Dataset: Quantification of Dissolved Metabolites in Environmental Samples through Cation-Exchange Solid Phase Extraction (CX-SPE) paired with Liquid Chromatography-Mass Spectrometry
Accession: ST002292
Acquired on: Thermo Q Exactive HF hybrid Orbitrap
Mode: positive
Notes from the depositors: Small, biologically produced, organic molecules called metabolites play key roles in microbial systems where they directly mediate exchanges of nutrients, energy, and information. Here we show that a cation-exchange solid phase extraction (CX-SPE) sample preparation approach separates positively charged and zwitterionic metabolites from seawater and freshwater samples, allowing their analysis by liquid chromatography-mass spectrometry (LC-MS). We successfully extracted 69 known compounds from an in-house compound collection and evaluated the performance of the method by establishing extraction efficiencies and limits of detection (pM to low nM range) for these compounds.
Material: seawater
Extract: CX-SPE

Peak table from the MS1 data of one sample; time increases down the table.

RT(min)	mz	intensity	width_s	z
4.74	116.046	2.9e4	15	-
4.75	369.101	2.1e4	8	-
4.77	182.081	1.8e4	8	-
4.79	273.976	3.0e4	23	-
4.79	136.971	1.8e4	12	-
4.80	158.118	2.3e4	72	-
4.80	445.667	2.0e4	5	-
4.80	346.118	2.0e4	20	-
4.80	550.709	1.9e4	6	-
4.80	493.327	1.7e4	23	-
4.82	153.102	2.0e4	39	-
4.82	170.129	1.8e4	5	-
4.83	140.107	2.5e4	59	-
4.83	88.022	1.9e4	27	-
4.83	164.136	1.7e4	9	-
4.83	461.139	1.7e4	12	-
4.85	277.155	1.7e4	15	-
4.86	532.439	2.3e4	32	-
4.88	257.152	9.7e4	18	-
4.88	134.118	4.4e4	30	-
4.88	280.170	2.1e4	16	-
4.88	208.097	1.9e4	33	-
4.88	179.064	1.8e4	7	-
4.88	121.076	1.8e4	7	-
4.88	210.185	1.7e4	11	-
4.88	410.374	1.7e4	13	-
4.90	484.177	5.5e4	27	-
4.90	272.092	2.6e4	23	-
4.90	464.993	2.2e4	27	-
4.90	195.049	2.2e4	12	-
4.90	430.019	2.2e4	9	-
4.90	194.129	2.0e4	46	-
4.90	82.049	1.8e4	8	-
4.91	105.045	1.1e5	16	-
4.91	275.278	3.7e4	261	-
4.91	226.211	1.9e4	9	-
4.91	177.114	1.8e4	19	-
4.93	112.040	2.8e4	19	-
4.93	150.092	1.8e4	22	-
4.94	89.072	1.1e5	25	-
